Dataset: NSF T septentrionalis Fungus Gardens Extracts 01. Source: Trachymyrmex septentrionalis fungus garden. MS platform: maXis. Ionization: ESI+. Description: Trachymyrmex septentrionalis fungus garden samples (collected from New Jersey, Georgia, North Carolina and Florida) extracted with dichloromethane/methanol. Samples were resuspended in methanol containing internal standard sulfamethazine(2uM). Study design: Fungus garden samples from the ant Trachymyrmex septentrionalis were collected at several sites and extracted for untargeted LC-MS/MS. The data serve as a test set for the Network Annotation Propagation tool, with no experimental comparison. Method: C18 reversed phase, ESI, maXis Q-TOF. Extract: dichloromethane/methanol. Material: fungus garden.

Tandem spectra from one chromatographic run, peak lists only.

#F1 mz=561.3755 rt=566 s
strong (>30%): 561.3739
medium (5-30%): 237.1108 238.1141 282.2766 308.2934 310.3082 449.2598 558.4434 559.4022 559.4662

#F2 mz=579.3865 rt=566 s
strong (>30%): 579.3852
medium (5-30%): 265.2522 301.1444 406.2811 465.2455 466.3225 467.2566 468.2524 536.3165 577.3766

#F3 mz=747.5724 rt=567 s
strong (>30%): 747.5720
medium (5-30%): 505.3346 563.3816 604.5375 605.5560 635.4356 636.4489 663.4943 685.4724 745.5012

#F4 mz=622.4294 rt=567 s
strong (>30%): 338.1606 510.3047 511.3150 622.4318
medium (5-30%): 221.0150 235.1323 294.1707 398.1823 399.1830 562.4094

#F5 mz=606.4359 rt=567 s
strong (>30%): 258.1488 276.1585 322.1637 336.1797 434.2899 606.4414
medium (5-30%): 217.1246 235.1303 259.1500 277.1612

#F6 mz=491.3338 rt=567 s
strong (>30%): 379.2062 491.3318
medium (5-30%): 265.0550 265.0820 267.0963 267.1627 321.1321 380.2134 451.2945 489.3079

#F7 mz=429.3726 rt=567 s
strong (>30%): 316.0847 411.3652 429.3696
medium (5-30%): 187.1513 191.1446 260.0228 290.3069 313.2885 394.3434 427.2944

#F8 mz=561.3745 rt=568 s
strong (>30%): 282.2771 310.3075 561.3798
medium (5-30%): 237.0944 299.1875 327.3360 401.1769 449.2310 499.2875 558.4363

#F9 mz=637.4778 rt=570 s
strong (>30%): 223.1478 251.1403 269.1506 353.2121 381.2745 423.2894 441.2969 465.3305 553.4120 577.4525

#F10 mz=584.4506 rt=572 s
strong (>30%): 184.0622 211.0594 212.1266 258.1337 268.1918 342.2573 398.3352 582.3611
medium (5-30%): 184.1357 343.2692

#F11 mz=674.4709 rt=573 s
strong (>30%): 239.0894 562.3334 674.4631
medium (5-30%): 193.0848 237.0773 255.0872 506.1953 523.4650 575.5043 672.4498

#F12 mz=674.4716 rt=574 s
strong (>30%): 176.0796 221.0858 237.0785 239.0943 257.1033 293.1859 395.3196 523.4715 616.3904 672.4534
